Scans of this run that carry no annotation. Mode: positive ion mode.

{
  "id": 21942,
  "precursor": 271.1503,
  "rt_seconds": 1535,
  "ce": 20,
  "peak_list": [[254.245, 999], [220.124, 97], [212.999, 193], [210.002, 451], [183.910, 451], [161.905, 462], [160.968, 97], [159.046, 97], [151.065, 97], [150.980, 97], [132.900, 408], [128.032, 97], [75.063, 741], [61.913, 97], [45.032, 376]]
}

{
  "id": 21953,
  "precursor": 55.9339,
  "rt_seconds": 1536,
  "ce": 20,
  "peak_list": [[55.933, 999], [48.008, 257]]
}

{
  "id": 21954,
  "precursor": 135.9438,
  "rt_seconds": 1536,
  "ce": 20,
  "peak_list": [[109.496, 187], [100.209, 187], [92.900, 999], [78.279, 187], [73.084, 187], [43.892, 187]]
}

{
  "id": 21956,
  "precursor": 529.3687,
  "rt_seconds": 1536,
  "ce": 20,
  "peak_list": [[525.937, 155], [507.304, 155], [482.888, 155], [397.007, 155], [342.312, 155], [328.405, 155], [273.222, 172], [234.044, 155], [217.940, 568], [184.920, 172], [164.116, 155], [43.067, 999], [43.054, 913]]
}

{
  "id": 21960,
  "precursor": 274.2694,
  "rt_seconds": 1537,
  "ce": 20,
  "peak_list": [[274.267, 956], [240.864, 195], [236.931, 195], [216.830, 195], [156.977, 999], [153.135, 195], [132.846, 195], [132.090, 195], [121.956, 195], [88.863, 195]]
}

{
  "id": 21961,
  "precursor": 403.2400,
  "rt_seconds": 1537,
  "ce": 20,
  "peak_list": [[403.240, 999], [345.951, 72], [334.825, 72], [331.237, 72], [293.942, 160], [221.825, 72], [204.135, 72], [101.032, 72]]
}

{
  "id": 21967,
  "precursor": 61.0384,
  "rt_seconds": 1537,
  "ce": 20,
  "peak_list": [[61.387, 999]]
}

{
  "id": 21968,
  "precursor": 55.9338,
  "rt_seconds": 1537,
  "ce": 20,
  "peak_list": [[55.934, 999]]
}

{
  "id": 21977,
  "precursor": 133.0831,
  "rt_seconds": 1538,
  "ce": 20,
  "peak_list": [[98.595, 184], [97.558, 184], [84.090, 184], [72.539, 184], [51.024, 999]]
}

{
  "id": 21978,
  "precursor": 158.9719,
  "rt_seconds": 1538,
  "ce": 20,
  "peak_list": [[156.177, 150], [133.830, 150], [56.941, 999], [55.933, 766], [43.017, 682]]
}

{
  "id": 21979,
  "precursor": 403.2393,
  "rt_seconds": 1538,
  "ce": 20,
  "peak_list": [[396.907, 250], [353.753, 250], [335.881, 250], [287.023, 250], [266.080, 250], [256.019, 805], [218.855, 527], [211.805, 250], [204.926, 250], [188.011, 250], [166.136, 250], [131.002, 999], [65.995, 250]]
}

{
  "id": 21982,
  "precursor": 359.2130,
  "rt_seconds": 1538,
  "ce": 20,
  "peak_list": [[359.213, 726], [301.072, 376], [298.885, 999], [288.139, 117], [243.960, 714], [204.025, 623], [200.215, 117], [183.129, 117], [166.933, 493], [149.017, 117], [135.001, 532], [88.922, 117], [81.065, 610], [57.934, 571]]
}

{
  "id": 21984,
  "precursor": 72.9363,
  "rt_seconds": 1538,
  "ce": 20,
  "peak_list": [[55.932, 999], [44.897, 391]]
}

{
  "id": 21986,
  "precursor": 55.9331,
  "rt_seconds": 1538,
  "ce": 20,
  "peak_list": [[55.935, 999], [54.783, 237]]
}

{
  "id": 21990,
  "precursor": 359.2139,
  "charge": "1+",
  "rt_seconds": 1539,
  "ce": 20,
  "peak_list": [[359.219, 999], [352.908, 77], [233.799, 77], [193.201, 77], [175.954, 222], [93.020, 77], [78.948, 77], [70.955, 324], [65.957, 77], [61.075, 77], [61.039, 273]]
}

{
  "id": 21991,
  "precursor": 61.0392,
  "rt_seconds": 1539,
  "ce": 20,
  "peak_list": [[40.072, 999]]
}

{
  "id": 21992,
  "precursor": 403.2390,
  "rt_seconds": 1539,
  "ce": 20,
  "peak_list": [[403.238, 999], [382.836, 136], [374.359, 136], [365.803, 136], [338.872, 136], [333.713, 136], [324.752, 136], [254.859, 136], [250.238, 136], [232.815, 136], [215.068, 575]]
}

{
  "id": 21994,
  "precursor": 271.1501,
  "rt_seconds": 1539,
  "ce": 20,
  "peak_list": [[265.066, 487], [254.243, 589], [240.781, 230], [235.764, 230], [180.985, 871], [176.879, 230], [107.929, 743], [107.035, 999], [101.019, 948]]
}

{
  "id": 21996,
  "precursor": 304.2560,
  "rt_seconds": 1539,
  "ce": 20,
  "peak_list": [[304.252, 645], [298.864, 187], [230.041, 187], [184.885, 708], [135.906, 270], [130.923, 999], [123.007, 187], [116.903, 187], [112.113, 187]]
}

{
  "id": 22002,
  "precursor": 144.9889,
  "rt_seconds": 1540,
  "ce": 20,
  "peak_list": [[138.152, 173], [98.031, 173], [80.066, 173], [72.983, 999]]
}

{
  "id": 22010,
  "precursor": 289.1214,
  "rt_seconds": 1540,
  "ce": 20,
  "peak_list": [[289.122, 954], [251.278, 204], [239.936, 999], [223.916, 204], [219.057, 204], [212.964, 204], [202.915, 204], [190.870, 204], [190.801, 204], [185.906, 454], [184.045, 204], [144.145, 204], [137.949, 204], [102.020, 204], [98.954, 204]]
}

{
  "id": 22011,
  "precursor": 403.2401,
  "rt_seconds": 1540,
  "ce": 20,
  "peak_list": [[403.242, 999], [346.905, 134], [342.233, 537], [339.827, 134], [277.020, 552], [227.095, 134], [196.946, 134], [135.126, 134], [134.986, 298], [98.043, 134], [90.871, 134], [61.038, 924], [55.934, 328]]
}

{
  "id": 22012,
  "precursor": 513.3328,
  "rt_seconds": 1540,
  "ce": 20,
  "peak_list": [[505.691, 158], [460.824, 245], [437.755, 999], [427.952, 158], [392.990, 614], [359.198, 368], [347.004, 158], [318.007, 158], [275.134, 158], [268.877, 158], [252.054, 158], [208.016, 158], [201.965, 158], [104.062, 158]]
}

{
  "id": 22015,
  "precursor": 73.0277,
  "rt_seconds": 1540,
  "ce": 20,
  "peak_list": [[55.934, 999]]
}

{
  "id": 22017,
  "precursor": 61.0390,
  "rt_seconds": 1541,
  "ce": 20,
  "peak_list": [[44.561, 999]]
}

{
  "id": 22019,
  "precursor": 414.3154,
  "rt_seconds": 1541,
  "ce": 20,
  "peak_list": [[391.315, 130], [387.822, 130], [368.211, 130], [355.991, 130], [335.300, 130], [305.916, 565], [301.139, 594], [280.215, 130], [271.152, 550], [260.716, 130], [253.861, 130], [228.898, 130], [227.123, 999], [165.088, 652], [163.939, 130], [47.949, 130], [45.031, 507]]
}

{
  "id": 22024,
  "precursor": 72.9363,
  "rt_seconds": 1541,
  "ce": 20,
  "peak_list": [[68.847, 999], [45.247, 999]]
}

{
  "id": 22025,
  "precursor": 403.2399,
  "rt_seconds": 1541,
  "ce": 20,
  "peak_list": [[403.236, 666], [396.731, 214], [314.939, 928], [314.095, 214], [235.798, 214], [184.134, 214], [167.891, 214], [165.980, 214], [160.058, 999]]
}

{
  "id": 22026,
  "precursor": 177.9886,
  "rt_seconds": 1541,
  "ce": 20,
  "peak_list": [[139.806, 200], [108.212, 200], [80.964, 200], [80.036, 200], [59.457, 200], [57.229, 200], [56.965, 999], [56.140, 200], [50.451, 200], [49.881, 200], [47.773, 200], [44.366, 200]]
}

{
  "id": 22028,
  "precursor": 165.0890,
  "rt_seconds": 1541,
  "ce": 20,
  "peak_list": [[158.634, 184], [149.708, 184], [132.901, 999], [129.116, 184], [119.178, 184], [110.129, 184], [87.572, 184], [81.626, 184], [76.784, 184], [65.386, 184], [65.376, 184], [43.154, 184]]
}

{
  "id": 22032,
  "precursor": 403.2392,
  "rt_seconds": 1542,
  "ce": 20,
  "peak_list": [[370.910, 147], [349.297, 147], [343.843, 147], [301.718, 147], [300.946, 655], [228.247, 147], [212.048, 704], [61.038, 999]]
}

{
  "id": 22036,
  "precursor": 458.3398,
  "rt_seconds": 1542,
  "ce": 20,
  "peak_list": [[441.314, 636], [404.653, 204], [322.248, 477], [305.009, 999], [263.767, 204], [263.033, 204], [141.959, 704], [140.982, 204], [117.884, 204], [70.021, 204], [47.947, 204]]
}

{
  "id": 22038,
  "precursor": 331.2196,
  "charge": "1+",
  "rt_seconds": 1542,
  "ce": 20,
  "peak_list": [[331.220, 999], [328.041, 102], [242.954, 409], [224.902, 102], [216.892, 102], [210.004, 693], [189.089, 568], [177.991, 477], [165.165, 329], [149.905, 329], [130.979, 601], [112.967, 102], [111.104, 102], [81.069, 556], [55.939, 522]]
}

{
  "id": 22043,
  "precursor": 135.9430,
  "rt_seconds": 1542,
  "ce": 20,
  "peak_list": [[122.930, 138], [77.048, 138], [77.037, 999], [76.925, 645], [55.936, 845], [44.991, 599]]
}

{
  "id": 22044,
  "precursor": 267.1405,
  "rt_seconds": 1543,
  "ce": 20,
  "peak_list": [[254.309, 147], [166.958, 540], [148.906, 622], [146.984, 720], [131.989, 147], [93.069, 999], [79.105, 147], [74.933, 147], [55.990, 147], [45.032, 999]]
}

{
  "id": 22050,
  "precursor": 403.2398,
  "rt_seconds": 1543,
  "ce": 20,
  "peak_list": [[403.239, 999], [371.433, 103], [343.133, 103], [303.030, 103], [272.888, 321], [251.837, 103], [243.923, 103], [225.053, 103], [197.803, 103], [143.016, 103], [71.914, 103], [55.934, 344]]
}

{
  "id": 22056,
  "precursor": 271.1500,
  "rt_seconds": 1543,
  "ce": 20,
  "peak_list": [[254.256, 749], [231.122, 461], [208.757, 173], [164.918, 999], [144.990, 711], [128.873, 173], [115.024, 768], [111.890, 173], [106.851, 173], [83.085, 653], [70.959, 768], [70.063, 173]]
}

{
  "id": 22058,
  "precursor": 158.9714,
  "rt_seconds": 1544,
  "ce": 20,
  "peak_list": [[142.600, 230], [119.185, 230], [100.972, 999], [88.516, 230], [74.122, 230], [51.954, 666], [49.456, 230]]
}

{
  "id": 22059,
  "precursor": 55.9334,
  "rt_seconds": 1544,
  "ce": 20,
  "peak_list": [[46.693, 999], [44.866, 999]]
}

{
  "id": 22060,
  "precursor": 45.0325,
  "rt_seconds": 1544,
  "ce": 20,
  "peak_list": [[43.971, 999]]
}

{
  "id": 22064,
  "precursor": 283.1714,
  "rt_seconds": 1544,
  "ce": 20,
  "peak_list": [[186.975, 62], [167.642, 62], [158.705, 62], [147.986, 62], [146.525, 62], [100.008, 62], [96.855, 62], [85.096, 62], [69.067, 269], [66.498, 62], [59.048, 289], [57.069, 331], [56.942, 62], [45.033, 999], [44.013, 241], [43.458, 62], [43.054, 462], [43.018, 289]]
}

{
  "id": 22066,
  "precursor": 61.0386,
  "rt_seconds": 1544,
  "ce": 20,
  "peak_list": [[44.149, 999]]
}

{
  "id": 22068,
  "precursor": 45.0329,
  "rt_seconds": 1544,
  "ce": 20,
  "peak_list": [[42.904, 999]]
}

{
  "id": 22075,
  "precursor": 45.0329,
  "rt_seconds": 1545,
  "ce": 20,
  "peak_list": [[41.493, 999]]
}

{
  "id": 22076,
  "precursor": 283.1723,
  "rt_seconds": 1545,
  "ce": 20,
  "peak_list": [[246.675, 40], [229.131, 124], [198.590, 40], [195.814, 40], [193.997, 195], [184.169, 40], [175.781, 40], [129.573, 40], [112.860, 40], [110.193, 40], [100.905, 40], [87.964, 40], [64.081, 40], [60.043, 199], [46.065, 186], [45.040, 141], [45.033, 999], [41.044, 172]]
}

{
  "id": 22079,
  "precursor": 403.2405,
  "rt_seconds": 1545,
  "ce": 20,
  "peak_list": [[381.927, 999], [312.065, 999], [287.838, 999], [252.281, 999], [180.163, 999], [66.062, 999], [51.000, 999]]
}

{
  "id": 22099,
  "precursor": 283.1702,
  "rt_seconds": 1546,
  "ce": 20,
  "peak_list": [[185.864, 427], [164.920, 262], [110.869, 62], [109.885, 62], [109.838, 62], [92.875, 62], [81.069, 241], [75.151, 62], [73.026, 269], [71.085, 338], [66.074, 62], [61.040, 227], [57.070, 999], [55.052, 303], [53.644, 62], [45.033, 565], [44.012, 434], [41.038, 448]]
}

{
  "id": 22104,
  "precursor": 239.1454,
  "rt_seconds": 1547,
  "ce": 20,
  "peak_list": [[148.637, 26], [148.070, 178], [136.017, 26], [135.942, 96], [119.984, 93], [86.865, 26], [60.470, 26], [53.939, 26], [46.036, 137], [45.362, 50], [45.033, 999], [42.027, 61]]
}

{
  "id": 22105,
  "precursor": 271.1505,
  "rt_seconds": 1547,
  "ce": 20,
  "peak_list": [[254.244, 607], [246.987, 513], [245.886, 122], [243.192, 122], [206.206, 122], [200.231, 716], [183.909, 459], [137.082, 122], [109.924, 688], [98.882, 122], [55.932, 999], [45.032, 486], [42.938, 122], [40.912, 122]]
}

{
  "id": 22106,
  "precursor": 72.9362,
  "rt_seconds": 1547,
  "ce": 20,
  "peak_list": [[55.933, 999]]
}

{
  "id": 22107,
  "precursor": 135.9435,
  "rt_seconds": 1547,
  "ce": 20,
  "peak_list": [[117.434, 333], [112.723, 300], [105.584, 300], [90.144, 300], [71.927, 999], [71.162, 300], [55.893, 300], [55.279, 300], [44.754, 300]]
}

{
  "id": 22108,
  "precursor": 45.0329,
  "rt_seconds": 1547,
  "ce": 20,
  "peak_list": [[42.627, 999]]
}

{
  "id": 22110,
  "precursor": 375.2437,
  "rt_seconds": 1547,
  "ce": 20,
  "peak_list": [[375.247, 999], [371.882, 42], [335.904, 42], [304.161, 148], [277.768, 42], [256.819, 190], [252.925, 139], [249.105, 120], [158.195, 42], [102.936, 42], [80.937, 42]]
}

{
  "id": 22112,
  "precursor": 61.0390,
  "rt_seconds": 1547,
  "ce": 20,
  "peak_list": [[61.225, 161], [60.985, 999]]
}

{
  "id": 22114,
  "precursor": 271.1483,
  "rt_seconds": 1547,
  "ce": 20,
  "peak_list": [[263.298, 130], [254.240, 159], [226.212, 463], [210.049, 999], [191.179, 130], [132.901, 608], [101.079, 130], [45.912, 130], [45.032, 811]]
}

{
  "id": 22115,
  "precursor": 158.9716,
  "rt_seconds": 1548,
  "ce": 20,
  "peak_list": [[90.070, 123], [70.956, 807], [56.942, 588], [55.939, 356], [55.933, 999], [46.065, 123]]
}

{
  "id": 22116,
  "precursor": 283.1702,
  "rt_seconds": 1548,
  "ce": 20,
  "peak_list": [[177.111, 250], [135.055, 98], [133.086, 141], [129.019, 98], [118.751, 98], [110.508, 98], [73.028, 749], [70.762, 98], [65.335, 98], [57.217, 98], [55.053, 706], [46.542, 217], [46.110, 98], [45.033, 999], [44.013, 434], [42.046, 98], [41.194, 98], [41.040, 315]]
}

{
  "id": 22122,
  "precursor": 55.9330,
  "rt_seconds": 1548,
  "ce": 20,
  "peak_list": [[40.207, 999]]
}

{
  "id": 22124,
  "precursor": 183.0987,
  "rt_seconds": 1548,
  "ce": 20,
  "peak_list": [[158.380, 999], [147.608, 999], [135.596, 999], [93.117, 999], [80.802, 999], [69.147, 999], [54.708, 999]]
}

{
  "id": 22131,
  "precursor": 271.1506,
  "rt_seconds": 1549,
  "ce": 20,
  "peak_list": [[254.244, 999], [161.056, 44], [157.863, 44], [154.844, 44], [112.963, 281], [90.904, 179], [82.016, 44], [53.038, 218], [43.053, 247]]
}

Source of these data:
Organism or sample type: Homo sapiens
Mass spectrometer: Bruker TIMS tof MS
Material: urine
Extract: FASP filtrate
Run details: factor: Metabolite peak Area; sample source: Urine
Project: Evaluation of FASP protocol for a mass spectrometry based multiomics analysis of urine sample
